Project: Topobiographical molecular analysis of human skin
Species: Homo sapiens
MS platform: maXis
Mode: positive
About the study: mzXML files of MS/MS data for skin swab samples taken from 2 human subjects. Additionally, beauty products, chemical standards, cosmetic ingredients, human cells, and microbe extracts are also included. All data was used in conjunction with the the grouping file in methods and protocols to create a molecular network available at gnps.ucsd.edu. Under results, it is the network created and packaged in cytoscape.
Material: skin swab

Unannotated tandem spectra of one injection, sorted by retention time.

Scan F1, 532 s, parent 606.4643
MZ = [113.061, 115.075, 171.130, 173.151, 175.132, 243.180, 365.132, 366.139, 423.364, 567.391, 591.430, 597.954, 598.460, 600.427, 600.929, 603.488, 604.470, 606.466]
rel_int = [8, 12, 11, 11, 10, 9, 21, 11, 8, 9, 9, 31, 14, 12, 12, 8, 9, 100]

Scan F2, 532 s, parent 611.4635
MZ = [91.052, 119.081, 131.087, 133.098, 163.112, 173.154, 185.131, 214.153, 231.193, 277.217, 295.224, 309.276, 371.243, 423.361, 424.365, 425.369, 609.442, 609.942]
rel_int = [4, 5, 4, 5, 5, 10, 6, 18, 6, 7, 11, 4, 4, 100, 23, 9, 10, 7]

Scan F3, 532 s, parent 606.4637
MZ = [173.155, 214.153, 231.194, 241.203, 280.194, 337.103, 357.277, 366.133, 423.359, 429.282, 597.956, 598.451, 598.958, 600.435, 600.924, 603.420, 604.415, 606.465]
rel_int = [15, 7, 6, 4, 5, 4, 6, 4, 13, 6, 30, 15, 5, 9, 6, 5, 6, 100]

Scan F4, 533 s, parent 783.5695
MZ = [115.111, 117.090, 173.153, 175.134, 231.196, 233.169, 289.242, 337.105, 338.107, 365.135, 366.140, 369.255, 471.339, 772.076, 780.593, 781.094, 781.599, 783.575]
rel_int = [21, 8, 10, 10, 8, 6, 4, 9, 6, 30, 11, 4, 16, 4, 92, 100, 67, 77]

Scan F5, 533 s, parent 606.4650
MZ = [115.111, 117.091, 173.153, 233.171, 241.200, 267.155, 298.740, 347.282, 365.133, 429.279, 597.959, 598.455, 598.957, 600.427, 600.934, 603.458, 604.454, 606.468]
rel_int = [4, 5, 11, 8, 4, 6, 5, 4, 5, 5, 27, 15, 7, 4, 8, 6, 3, 100]

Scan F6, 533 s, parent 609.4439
MZ = [115.112, 117.090, 173.153, 231.199, 233.176, 269.719, 423.361, 424.365, 597.953, 598.452, 598.964, 599.458, 600.433, 601.437, 606.466, 606.966, 607.470, 609.445]
rel_int = [15, 11, 35, 20, 8, 14, 36, 11, 29, 17, 10, 12, 11, 9, 100, 81, 49, 100]

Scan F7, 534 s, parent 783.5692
MZ = [115.112, 117.090, 159.139, 173.154, 175.132, 231.195, 233.171, 337.107, 365.136, 366.136, 429.283, 772.085, 773.584, 780.592, 780.692, 781.095, 781.599, 783.574]
rel_int = [8, 13, 8, 11, 5, 8, 10, 4, 24, 5, 7, 5, 4, 100, 5, 85, 54, 57]

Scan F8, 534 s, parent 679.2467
MZ = [251.047, 283.261, 327.076, 337.104, 338.110, 365.135, 366.139, 383.141, 384.145, 439.202, 440.204, 495.265, 496.271, 663.452, 664.454, 665.472, 676.490, 676.606]
rel_int = [6, 9, 19, 52, 11, 100, 20, 25, 9, 22, 20, 14, 7, 61, 21, 8, 5, 8]

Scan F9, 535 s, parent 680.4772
MZ = [251.045, 283.261, 327.077, 337.103, 338.105, 365.134, 366.138, 383.139, 384.145, 439.201, 440.205, 495.263, 496.270, 551.329, 607.390, 663.453, 664.457, 665.459]
rel_int = [6, 7, 26, 51, 14, 100, 27, 31, 14, 35, 11, 18, 6, 5, 12, 64, 32, 7]

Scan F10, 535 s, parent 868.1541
MZ = [115.074, 115.114, 173.154, 175.134, 221.138, 233.174, 243.174, 255.231, 297.272, 365.140, 401.154, 487.313, 573.473, 793.542, 859.640, 865.634, 866.640, 868.160]
rel_int = [20, 30, 91, 30, 20, 55, 20, 29, 25, 30, 22, 22, 21, 28, 22, 22, 24, 100]

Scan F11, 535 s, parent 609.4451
MZ = [115.111, 117.089, 173.152, 214.156, 231.194, 233.174, 270.219, 298.738, 597.951, 598.458, 598.959, 600.429, 600.936, 601.435, 606.467, 606.969, 607.470, 609.446]
rel_int = [11, 6, 22, 7, 9, 9, 8, 6, 26, 26, 16, 13, 7, 5, 100, 99, 41, 86]

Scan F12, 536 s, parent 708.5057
MZ = [161.094, 173.157, 327.079, 365.135, 366.137, 367.136, 383.140, 384.140, 439.202, 440.204, 495.266, 496.266, 497.271, 663.455, 663.518, 664.449, 704.636, 708.504]
rel_int = [4, 3, 6, 100, 26, 6, 13, 3, 11, 8, 4, 3, 4, 17, 3, 9, 2, 11]

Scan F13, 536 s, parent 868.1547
MZ = [115.112, 117.094, 122.103, 173.155, 214.150, 232.198, 255.228, 259.159, 407.241, 463.368, 465.343, 520.423, 598.464, 608.505, 748.505, 864.632, 866.596, 868.160]
rel_int = [36, 19, 9, 15, 10, 17, 13, 9, 10, 9, 9, 12, 10, 11, 9, 21, 13, 100]

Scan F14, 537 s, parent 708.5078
MZ = [327.073, 328.085, 337.112, 365.134, 366.138, 367.139, 367.343, 368.142, 383.141, 384.141, 439.202, 440.203, 495.267, 496.266, 607.396, 663.452, 664.457, 708.516]
rel_int = [5, 3, 2, 100, 31, 6, 2, 2, 9, 6, 15, 4, 6, 3, 3, 18, 4, 15]

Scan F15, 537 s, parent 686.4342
MZ = [97.101, 117.090, 123.115, 157.122, 175.135, 207.145, 235.160, 281.177, 309.279, 323.288, 331.253, 610.401, 611.909, 648.585, 651.520, 666.458, 683.474, 686.438]
rel_int = [21, 25, 23, 27, 23, 38, 45, 24, 22, 24, 23, 23, 23, 22, 25, 23, 22, 100]

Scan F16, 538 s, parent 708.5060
MZ = [321.230, 327.076, 365.136, 366.139, 367.143, 383.142, 384.142, 439.203, 439.263, 440.207, 495.266, 496.270, 607.385, 663.453, 664.456, 705.544, 706.617, 708.512]
rel_int = [3, 7, 100, 46, 6, 11, 3, 10, 3, 7, 5, 3, 4, 13, 12, 2, 3, 20]

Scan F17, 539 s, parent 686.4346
MZ = [135.116, 157.123, 174.139, 214.153, 215.161, 227.130, 301.214, 319.743, 339.295, 397.289, 399.225, 403.243, 665.451, 666.467, 677.026, 684.506, 684.552, 686.438]
rel_int = [15, 35, 18, 17, 24, 16, 17, 19, 22, 16, 16, 16, 26, 22, 16, 28, 19, 100]

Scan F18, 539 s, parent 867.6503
MZ = [115.112, 117.092, 173.153, 174.163, 175.133, 231.192, 255.230, 278.249, 361.237, 365.133, 425.332, 619.417, 691.643, 783.588, 862.113, 865.134, 865.669, 867.656]
rel_int = [19, 16, 36, 8, 7, 11, 18, 9, 7, 9, 7, 8, 7, 7, 11, 9, 8, 100]

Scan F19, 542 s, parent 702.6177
MZ = [105.032, 115.108, 125.094, 228.040, 233.173, 249.144, 269.243, 272.196, 309.277, 310.277, 311.291, 343.151, 365.135, 686.643, 699.477, 700.490, 700.617, 702.620]
rel_int = [14, 7, 8, 8, 13, 8, 8, 8, 39, 16, 17, 11, 100, 7, 14, 9, 7, 50]

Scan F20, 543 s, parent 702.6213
MZ = [105.033, 163.074, 175.132, 283.263, 298.741, 307.260, 309.281, 310.279, 311.290, 365.135, 369.239, 417.218, 617.439, 699.540, 700.480, 700.534, 700.607, 702.621]
rel_int = [13, 16, 11, 12, 9, 14, 53, 13, 11, 100, 10, 10, 9, 12, 10, 13, 12, 53]

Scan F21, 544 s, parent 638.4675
MZ = [115.109, 117.090, 173.153, 231.193, 233.174, 298.740, 325.199, 328.260, 351.250, 619.456, 626.979, 627.476, 627.988, 634.862, 635.488, 635.993, 636.485, 638.473]
rel_int = [13, 22, 18, 13, 15, 16, 13, 15, 12, 12, 24, 20, 25, 11, 100, 79, 45, 75]

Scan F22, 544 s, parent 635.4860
MZ = [115.111, 117.091, 173.153, 223.169, 283.262, 284.267, 298.738, 327.763, 405.321, 626.975, 627.476, 627.979, 628.483, 629.457, 629.957, 632.582, 633.423, 635.487]
rel_int = [6, 11, 7, 3, 11, 5, 3, 6, 4, 21, 12, 6, 7, 4, 6, 8, 3, 100]

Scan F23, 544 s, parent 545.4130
MZ = [117.072, 141.110, 142.077, 151.073, 163.107, 164.119, 181.118, 191.175, 209.150, 261.149, 337.098, 362.746, 402.892, 522.812, 528.477, 529.456, 542.414, 545.415]
rel_int = [5, 5, 5, 8, 5, 6, 5, 5, 5, 11, 15, 5, 5, 5, 5, 5, 8, 100]

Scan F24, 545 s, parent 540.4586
MZ = [97.063, 105.034, 109.065, 119.085, 123.045, 135.114, 151.074, 155.106, 163.111, 192.944, 203.142, 221.154, 239.163, 240.170, 337.104, 523.521, 538.430, 538.577]
rel_int = [9, 9, 15, 14, 9, 12, 100, 15, 13, 9, 15, 43, 38, 12, 11, 12, 15, 11]

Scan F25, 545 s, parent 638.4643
MZ = [115.112, 173.154, 231.195, 233.174, 269.721, 298.732, 303.192, 622.466, 626.974, 627.475, 627.979, 628.477, 629.948, 630.454, 635.489, 635.990, 636.491, 638.468]
rel_int = [11, 23, 7, 14, 7, 7, 7, 6, 28, 37, 13, 8, 8, 12, 100, 95, 40, 88]

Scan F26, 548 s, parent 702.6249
MZ = [163.075, 240.244, 300.076, 309.277, 310.282, 311.290, 343.155, 360.184, 365.134, 417.217, 503.381, 540.422, 685.595, 699.481, 699.520, 700.539, 700.600, 702.622]
rel_int = [18, 5, 6, 43, 9, 6, 7, 5, 100, 8, 8, 5, 7, 5, 8, 6, 8, 38]

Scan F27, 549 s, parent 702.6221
MZ = [105.033, 107.085, 121.101, 157.120, 163.074, 173.150, 269.253, 269.714, 309.277, 310.276, 311.290, 337.105, 343.153, 365.135, 503.389, 699.505, 700.601, 702.622]
rel_int = [5, 6, 5, 6, 11, 5, 6, 6, 38, 8, 7, 7, 5, 100, 7, 6, 7, 34]

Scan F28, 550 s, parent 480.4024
MZ = [105.067, 107.085, 111.044, 112.082, 121.044, 123.115, 133.099, 141.114, 151.106, 161.096, 177.092, 179.106, 180.107, 195.139, 365.142, 441.292, 466.379, 477.385]
rel_int = [17, 13, 26, 8, 8, 12, 11, 10, 9, 21, 11, 100, 13, 12, 9, 8, 10, 10]

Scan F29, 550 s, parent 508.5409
MZ = [102.090, 107.083, 133.084, 141.069, 148.121, 173.117, 211.135, 236.230, 237.240, 256.267, 257.284, 269.247, 284.299, 285.296, 396.813, 490.457, 499.831, 508.544]
rel_int = [19, 9, 10, 10, 8, 10, 10, 8, 10, 8, 10, 14, 15, 15, 9, 10, 11, 100]

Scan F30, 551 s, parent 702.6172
MZ = [105.034, 109.099, 125.091, 197.111, 269.718, 270.221, 305.205, 309.277, 310.281, 311.290, 343.153, 365.134, 445.261, 685.619, 695.197, 699.553, 700.521, 702.628]
rel_int = [8, 5, 5, 6, 8, 5, 5, 73, 21, 8, 6, 100, 7, 6, 5, 6, 6, 33]

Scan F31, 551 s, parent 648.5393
MZ = [127.154, 155.085, 157.124, 177.091, 187.147, 221.145, 255.229, 283.262, 330.240, 333.297, 337.103, 338.109, 361.238, 562.514, 631.513, 645.469, 646.465, 648.542]
rel_int = [6, 6, 8, 8, 6, 6, 9, 14, 6, 8, 100, 24, 13, 6, 8, 9, 6, 6]

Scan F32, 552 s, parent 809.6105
MZ = [115.111, 117.088, 118.094, 173.157, 218.186, 233.166, 251.157, 283.263, 284.266, 310.276, 365.137, 366.143, 461.324, 643.556, 751.293, 806.094, 807.582, 809.613]
rel_int = [28, 27, 11, 18, 10, 13, 11, 56, 24, 10, 45, 15, 10, 11, 11, 18, 20, 100]

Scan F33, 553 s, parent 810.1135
MZ = [115.071, 115.110, 173.150, 174.157, 175.131, 195.129, 231.194, 233.175, 283.261, 284.263, 314.228, 365.137, 429.285, 807.536, 807.591, 808.534, 808.611, 810.116]
rel_int = [9, 23, 9, 10, 14, 9, 12, 14, 58, 11, 9, 29, 15, 9, 19, 9, 10, 100]

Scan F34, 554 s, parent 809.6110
MZ = [115.112, 117.091, 173.152, 231.194, 283.261, 309.280, 365.134, 366.139, 429.285, 805.238, 805.711, 806.093, 806.574, 806.618, 807.076, 807.364, 807.650, 809.615]
rel_int = [9, 9, 13, 8, 23, 5, 13, 7, 6, 5, 5, 7, 5, 6, 5, 5, 6, 100]

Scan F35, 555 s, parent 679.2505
MZ = [133.100, 173.154, 209.118, 233.171, 269.241, 277.213, 283.262, 284.263, 337.104, 338.105, 361.236, 365.135, 366.138, 367.136, 663.452, 676.605, 677.489, 677.611]
rel_int = [3, 3, 4, 3, 2, 2, 16, 3, 44, 11, 2, 100, 30, 5, 3, 8, 3, 5]

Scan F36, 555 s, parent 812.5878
MZ = [115.110, 117.092, 173.152, 174.152, 231.194, 283.264, 365.133, 366.138, 369.252, 491.254, 808.589, 808.682, 809.614, 809.683, 810.114, 810.621, 810.677, 812.591]
rel_int = [10, 16, 11, 12, 10, 27, 29, 10, 8, 10, 13, 15, 100, 14, 82, 90, 12, 73]

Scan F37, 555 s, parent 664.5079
MZ = [115.110, 173.154, 175.125, 269.251, 319.739, 365.137, 366.139, 383.232, 427.100, 649.501, 656.004, 656.493, 657.492, 661.464, 661.528, 662.512, 662.556, 664.507]
rel_int = [13, 21, 10, 16, 10, 26, 12, 10, 10, 12, 15, 17, 11, 14, 18, 12, 20, 100]

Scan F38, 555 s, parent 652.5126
MZ = [209.117, 223.132, 267.161, 297.168, 309.170, 337.103, 338.106, 339.110, 339.249, 361.236, 365.131, 379.133, 379.246, 411.365, 649.539, 650.521, 650.539, 652.517]
rel_int = [8, 4, 5, 5, 5, 100, 17, 3, 4, 7, 6, 3, 10, 7, 6, 3, 5, 21]

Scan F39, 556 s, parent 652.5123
MZ = [109.100, 111.080, 147.119, 149.094, 237.193, 267.158, 283.259, 297.167, 337.103, 338.106, 361.236, 377.231, 379.250, 380.251, 411.361, 555.891, 649.470, 652.511]
rel_int = [5, 5, 4, 7, 5, 4, 9, 5, 100, 27, 22, 5, 16, 5, 12, 4, 6, 11]

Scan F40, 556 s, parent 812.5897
MZ = [115.109, 117.089, 173.153, 231.197, 233.173, 283.263, 311.303, 356.781, 365.136, 366.136, 429.285, 801.614, 808.686, 809.613, 809.684, 810.114, 810.617, 812.591]
rel_int = [15, 11, 19, 6, 7, 14, 6, 6, 14, 8, 7, 9, 9, 100, 19, 78, 67, 83]

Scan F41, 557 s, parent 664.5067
MZ = [115.111, 117.089, 173.152, 175.132, 183.099, 231.194, 233.175, 365.135, 655.996, 656.499, 657.001, 657.503, 658.471, 661.462, 662.462, 662.508, 662.564, 664.510]
rel_int = [4, 4, 8, 3, 3, 5, 3, 3, 13, 17, 4, 4, 5, 4, 5, 4, 3, 100]

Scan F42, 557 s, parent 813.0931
MZ = [115.112, 117.090, 173.153, 175.130, 227.123, 231.194, 233.174, 269.724, 283.261, 365.135, 499.337, 801.589, 809.528, 809.613, 810.116, 810.617, 811.128, 813.095]
rel_int = [11, 9, 27, 8, 7, 5, 11, 6, 14, 18, 6, 6, 9, 76, 100, 46, 14, 51]

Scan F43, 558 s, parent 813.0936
MZ = [115.073, 115.111, 117.093, 173.153, 175.133, 233.171, 269.721, 283.263, 347.276, 365.135, 499.338, 500.340, 809.613, 810.116, 810.618, 811.029, 811.120, 813.096]
rel_int = [4, 6, 7, 12, 7, 6, 5, 5, 6, 9, 10, 6, 63, 100, 35, 5, 37, 36]

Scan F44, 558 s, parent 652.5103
MZ = [153.096, 163.114, 267.161, 279.159, 283.263, 298.737, 327.756, 337.104, 338.108, 339.114, 343.220, 361.235, 365.137, 379.247, 380.246, 401.234, 405.331, 650.514]
rel_int = [4, 4, 3, 4, 3, 5, 4, 100, 27, 3, 5, 4, 3, 7, 3, 4, 3, 4]

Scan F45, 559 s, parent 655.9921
MZ = [115.111, 173.151, 231.194, 243.176, 269.718, 309.275, 327.761, 337.103, 338.111, 339.111, 356.780, 375.250, 401.230, 402.233, 652.513, 653.515, 653.526, 655.999]
rel_int = [36, 46, 32, 16, 15, 34, 25, 41, 33, 20, 22, 16, 41, 17, 27, 33, 43, 100]

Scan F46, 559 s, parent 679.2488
MZ = [117.091, 123.078, 173.153, 183.103, 231.193, 233.173, 283.262, 284.271, 337.106, 338.107, 365.136, 366.139, 367.140, 379.248, 676.609, 677.453, 677.527, 677.612]
rel_int = [3, 3, 3, 3, 4, 4, 14, 4, 53, 12, 100, 33, 3, 5, 8, 3, 4, 3]

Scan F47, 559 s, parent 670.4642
MZ = [115.112, 117.091, 173.153, 174.155, 214.155, 243.178, 301.224, 311.220, 388.271, 658.479, 658.919, 658.973, 666.989, 667.489, 667.990, 668.489, 668.821, 670.467]
rel_int = [5, 4, 10, 2, 4, 3, 3, 3, 4, 4, 2, 3, 85, 100, 45, 14, 2, 26]

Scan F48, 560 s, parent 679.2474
MZ = [173.153, 185.132, 283.261, 284.265, 337.104, 338.108, 339.103, 361.235, 365.135, 366.137, 367.141, 389.261, 427.306, 665.462, 676.467, 676.600, 677.454, 677.609]
rel_int = [3, 2, 8, 3, 41, 8, 2, 2, 100, 21, 5, 2, 2, 2, 2, 7, 3, 4]

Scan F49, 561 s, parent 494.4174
MZ = [99.044, 101.060, 105.033, 105.068, 131.082, 133.100, 134.102, 147.115, 148.119, 163.074, 164.075, 175.110, 193.122, 194.124, 297.278, 298.279, 337.098, 449.377]
rel_int = [22, 6, 8, 11, 5, 32, 5, 9, 5, 9, 5, 18, 100, 10, 6, 10, 4, 4]

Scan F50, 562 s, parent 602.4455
MZ = [95.092, 122.074, 161.132, 177.090, 213.165, 239.176, 253.189, 289.268, 295.262, 317.172, 318.174, 365.134, 411.360, 412.365, 413.370, 588.527, 599.443, 602.446]
rel_int = [6, 4, 4, 4, 5, 6, 5, 4, 6, 9, 5, 16, 100, 84, 9, 5, 6, 33]

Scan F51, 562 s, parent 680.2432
MZ = [117.092, 227.200, 231.196, 233.175, 255.229, 283.264, 284.262, 289.234, 337.104, 338.108, 365.135, 366.139, 367.140, 643.423, 676.612, 677.449, 678.510, 678.592]
rel_int = [3, 3, 4, 3, 7, 6, 4, 3, 60, 17, 100, 33, 5, 4, 4, 4, 3, 9]

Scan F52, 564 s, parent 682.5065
MZ = [175.135, 239.167, 243.095, 255.232, 267.123, 337.104, 338.107, 339.107, 365.135, 366.138, 367.139, 379.252, 401.231, 429.264, 679.529, 680.536, 681.005, 682.513]
rel_int = [3, 2, 3, 8, 3, 48, 18, 7, 100, 38, 10, 3, 4, 2, 3, 4, 4, 7]

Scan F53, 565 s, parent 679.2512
MZ = [117.089, 173.154, 175.131, 255.230, 283.258, 284.268, 309.280, 337.103, 338.107, 339.106, 365.135, 366.138, 367.137, 405.318, 663.448, 675.455, 676.606, 677.535]
rel_int = [2, 3, 3, 3, 8, 6, 2, 47, 9, 2, 100, 24, 2, 3, 3, 2, 3, 3]

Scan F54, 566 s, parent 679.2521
MZ = [133.101, 149.095, 272.194, 283.261, 337.103, 338.107, 356.788, 365.135, 366.139, 367.145, 379.257, 536.727, 560.907, 676.455, 676.601, 677.408, 677.545, 677.604]
rel_int = [2, 4, 2, 8, 69, 16, 2, 100, 30, 3, 3, 2, 2, 2, 2, 2, 4, 3]

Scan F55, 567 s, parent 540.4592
MZ = [99.044, 101.064, 105.069, 113.060, 133.102, 175.112, 193.121, 204.151, 211.133, 212.134, 239.163, 250.250, 264.267, 504.476, 522.490, 523.487, 537.528, 537.584]
rel_int = [9, 7, 8, 7, 9, 5, 24, 4, 100, 11, 7, 8, 4, 6, 23, 12, 5, 6]

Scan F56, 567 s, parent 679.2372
MZ = [185.132, 273.173, 283.263, 291.220, 321.199, 337.103, 338.106, 339.106, 361.234, 365.134, 366.139, 367.141, 368.138, 380.244, 393.328, 495.266, 607.902, 677.565]
rel_int = [2, 2, 5, 2, 2, 53, 11, 3, 2, 100, 23, 2, 2, 2, 2, 2, 2, 4]

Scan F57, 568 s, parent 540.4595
MZ = [99.043, 101.059, 105.070, 125.053, 133.099, 151.115, 165.127, 175.112, 193.122, 194.122, 211.132, 212.134, 213.138, 250.254, 495.386, 504.482, 505.479, 522.486]
rel_int = [6, 5, 6, 6, 18, 6, 5, 7, 22, 8, 100, 14, 5, 10, 5, 8, 5, 7]

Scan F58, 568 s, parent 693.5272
MZ = [118.091, 173.157, 175.133, 188.193, 197.137, 255.232, 283.267, 309.277, 365.134, 381.110, 382.121, 621.175, 685.008, 685.524, 689.529, 690.507, 691.589, 693.531]
rel_int = [7, 9, 11, 6, 6, 22, 11, 21, 9, 8, 6, 8, 8, 11, 6, 9, 6, 100]

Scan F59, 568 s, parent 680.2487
MZ = [107.968, 183.106, 239.169, 272.202, 283.262, 337.104, 338.107, 343.217, 347.281, 365.135, 366.139, 367.144, 379.245, 380.944, 386.791, 647.537, 676.618, 677.567]
rel_int = [2, 2, 3, 2, 2, 39, 5, 2, 2, 100, 16, 2, 2, 2, 2, 2, 2, 3]

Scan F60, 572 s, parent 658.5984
MZ = [135.084, 157.119, 175.129, 176.149, 214.156, 215.126, 301.717, 309.278, 310.284, 311.289, 317.172, 343.898, 459.368, 460.363, 642.567, 655.415, 656.495, 658.597]
rel_int = [9, 15, 10, 10, 9, 18, 10, 100, 29, 11, 13, 10, 19, 13, 15, 11, 12, 55]

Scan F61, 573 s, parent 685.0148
MZ = [115.113, 117.091, 173.154, 231.193, 269.718, 337.111, 365.136, 366.140, 367.136, 367.262, 385.801, 427.302, 681.503, 681.554, 682.482, 682.559, 683.501, 685.013]
rel_int = [26, 24, 42, 40, 41, 18, 22, 14, 17, 14, 19, 19, 19, 15, 16, 24, 30, 100]

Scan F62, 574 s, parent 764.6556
MZ = [115.111, 129.089, 141.112, 195.126, 233.175, 270.220, 283.263, 284.266, 307.263, 365.133, 373.249, 483.267, 698.995, 761.596, 762.494, 762.592, 762.641, 764.657]
rel_int = [15, 10, 10, 10, 14, 11, 98, 15, 17, 11, 10, 17, 15, 10, 12, 17, 11, 100]

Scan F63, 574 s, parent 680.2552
MZ = [117.092, 173.152, 231.196, 233.171, 243.178, 283.258, 289.242, 335.183, 337.104, 338.108, 339.112, 365.135, 366.138, 367.143, 383.135, 677.507, 677.557, 677.614]
rel_int = [4, 3, 3, 3, 2, 3, 2, 2, 51, 13, 2, 100, 26, 4, 2, 4, 3, 2]

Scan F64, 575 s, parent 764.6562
MZ = [95.083, 117.096, 173.147, 283.262, 284.265, 305.869, 307.259, 309.285, 310.297, 567.092, 698.501, 761.535, 761.581, 762.200, 762.562, 762.652, 763.090, 764.659]
rel_int = [6, 5, 6, 68, 15, 6, 11, 8, 5, 6, 6, 5, 6, 6, 7, 21, 6, 100]

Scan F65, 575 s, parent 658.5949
MZ = [121.105, 135.004, 141.109, 155.070, 266.151, 267.235, 272.237, 309.278, 310.281, 311.292, 317.171, 327.756, 357.276, 414.819, 459.370, 641.567, 656.498, 658.594]
rel_int = [11, 9, 11, 10, 9, 8, 10, 100, 35, 11, 13, 9, 9, 8, 21, 14, 19, 41]

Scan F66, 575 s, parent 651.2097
MZ = [141.112, 177.092, 255.235, 256.232, 261.186, 269.724, 295.193, 325.194, 337.103, 338.108, 339.218, 365.143, 375.184, 378.271, 613.508, 648.572, 649.473, 649.583]
rel_int = [5, 4, 14, 5, 6, 6, 14, 4, 100, 23, 6, 5, 4, 4, 4, 5, 4, 5]

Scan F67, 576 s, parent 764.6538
MZ = [99.048, 233.173, 283.261, 284.268, 291.217, 293.701, 298.734, 307.262, 323.293, 368.273, 745.500, 747.613, 760.649, 761.541, 762.484, 762.561, 762.660, 764.658]
rel_int = [6, 11, 100, 21, 10, 6, 8, 12, 7, 6, 6, 6, 6, 11, 8, 14, 17, 81]

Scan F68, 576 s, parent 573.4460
MZ = [91.050, 123.942, 133.100, 151.095, 229.140, 254.247, 261.109, 261.144, 277.210, 311.282, 333.293, 337.102, 365.127, 372.224, 377.764, 395.377, 536.980, 573.450]
rel_int = [11, 9, 9, 9, 9, 8, 11, 14, 8, 10, 8, 17, 15, 9, 9, 9, 10, 100]

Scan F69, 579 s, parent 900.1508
MZ = [115.111, 116.112, 117.090, 173.099, 173.154, 175.134, 185.146, 231.194, 387.275, 399.237, 443.254, 775.555, 896.677, 897.180, 897.618, 897.679, 898.180, 900.162]
rel_int = [13, 11, 24, 10, 38, 10, 11, 20, 13, 11, 10, 10, 59, 100, 14, 64, 32, 52]

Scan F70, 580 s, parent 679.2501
MZ = [272.697, 283.261, 284.264, 298.741, 335.183, 337.103, 338.108, 339.112, 357.286, 365.135, 366.139, 367.140, 377.234, 389.260, 676.608, 676.987, 677.531, 677.611]
rel_int = [2, 3, 3, 2, 3, 48, 13, 3, 2, 100, 30, 7, 2, 2, 4, 3, 3, 3]

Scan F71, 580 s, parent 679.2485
MZ = [231.195, 233.175, 249.213, 283.262, 284.264, 327.187, 330.219, 337.104, 338.106, 361.237, 365.135, 366.139, 367.138, 676.521, 676.602, 677.422, 677.478, 677.608]
rel_int = [2, 2, 2, 7, 4, 2, 2, 51, 15, 2, 100, 23, 5, 3, 4, 2, 2, 2]

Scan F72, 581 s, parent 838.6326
MZ = [115.112, 117.090, 173.152, 174.139, 183.141, 231.195, 233.173, 299.057, 309.276, 310.279, 341.208, 365.133, 833.344, 834.694, 836.124, 836.620, 836.697, 838.635]
rel_int = [10, 17, 18, 9, 10, 10, 14, 9, 40, 14, 10, 12, 11, 21, 17, 12, 12, 100]

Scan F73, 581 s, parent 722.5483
MZ = [117.090, 145.124, 173.151, 207.150, 283.261, 284.269, 307.268, 377.229, 381.109, 496.379, 714.036, 714.879, 718.632, 719.610, 719.876, 720.201, 720.629, 722.548]
rel_int = [15, 12, 15, 9, 100, 15, 11, 13, 30, 10, 11, 13, 10, 17, 10, 14, 50, 61]

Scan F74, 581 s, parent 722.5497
MZ = [115.110, 173.153, 283.263, 284.263, 307.256, 309.272, 381.113, 609.477, 714.028, 715.837, 719.485, 719.556, 720.427, 720.501, 720.560, 720.642, 720.894, 722.549]
rel_int = [23, 18, 84, 19, 12, 10, 18, 10, 10, 10, 12, 9, 9, 10, 13, 45, 10, 100]
